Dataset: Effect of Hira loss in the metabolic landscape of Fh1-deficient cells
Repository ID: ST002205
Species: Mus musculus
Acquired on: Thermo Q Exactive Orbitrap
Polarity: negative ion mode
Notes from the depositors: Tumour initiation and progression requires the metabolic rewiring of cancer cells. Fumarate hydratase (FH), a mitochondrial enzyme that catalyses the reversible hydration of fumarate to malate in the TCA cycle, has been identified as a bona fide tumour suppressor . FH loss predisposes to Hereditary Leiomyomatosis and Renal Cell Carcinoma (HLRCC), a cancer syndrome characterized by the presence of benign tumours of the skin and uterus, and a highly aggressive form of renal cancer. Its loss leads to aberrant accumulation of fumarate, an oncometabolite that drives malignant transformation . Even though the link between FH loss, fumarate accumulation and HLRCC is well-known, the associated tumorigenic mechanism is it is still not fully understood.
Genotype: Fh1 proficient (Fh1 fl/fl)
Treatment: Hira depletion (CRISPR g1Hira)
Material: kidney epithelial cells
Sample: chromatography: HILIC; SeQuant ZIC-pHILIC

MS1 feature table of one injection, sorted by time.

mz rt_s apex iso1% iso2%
388.002 620 2.6e5 - -
86.025 620 1.7e5 - -
444.077 620 1.5e5 - -
478.082 620 1.1e5 - -
824.249 621 1.5e5 - -
187.025 621 9.8e4 - -
153.067 621 9.6e4 - -
346.057 622 1.1e6 - -
328.059 622 8.2e5 - -
225.100 622 3.2e5 - -
158.127 622 2.6e5 - -
541.058 622 2.4e5 - -
243.028 622 1.5e5 - -
653.141 622 9.9e4 - -
521.134 623 9.3e5 18 -
635.144 623 4.9e5 27 -
288.066 623 4.0e5 - -
156.013 623 3.6e5 - -
223.029 623 1.6e5 - -
135.541 623 1.6e5 - -
76.771 623 1.5e5 - -
129.541 623 1.2e5 - -
264.161 623 1.1e5 - -
80.965 625 3.2e5 - -
262.087 625 1.6e5 - -
228.100 625 1.3e5 - -
272.090 626 1.2e6 14 -
129.039 626 1.1e6 - -
218.067 626 1.1e6 5 -
517.166 626 4.3e5 20 -
177.034 626 1.4e5 - -
244.023 626 1.3e5 - -
540.055 627 1.0e6 - -
146.000 627 4.6e5 - -
306.101 627 3.8e5 - -
245.078 627 3.4e5 - -
146.091 627 3.1e5 - -
305.937 627 2.1e5 - -
475.113 627 2.1e5 - -
810.158 627 1.9e5 - -
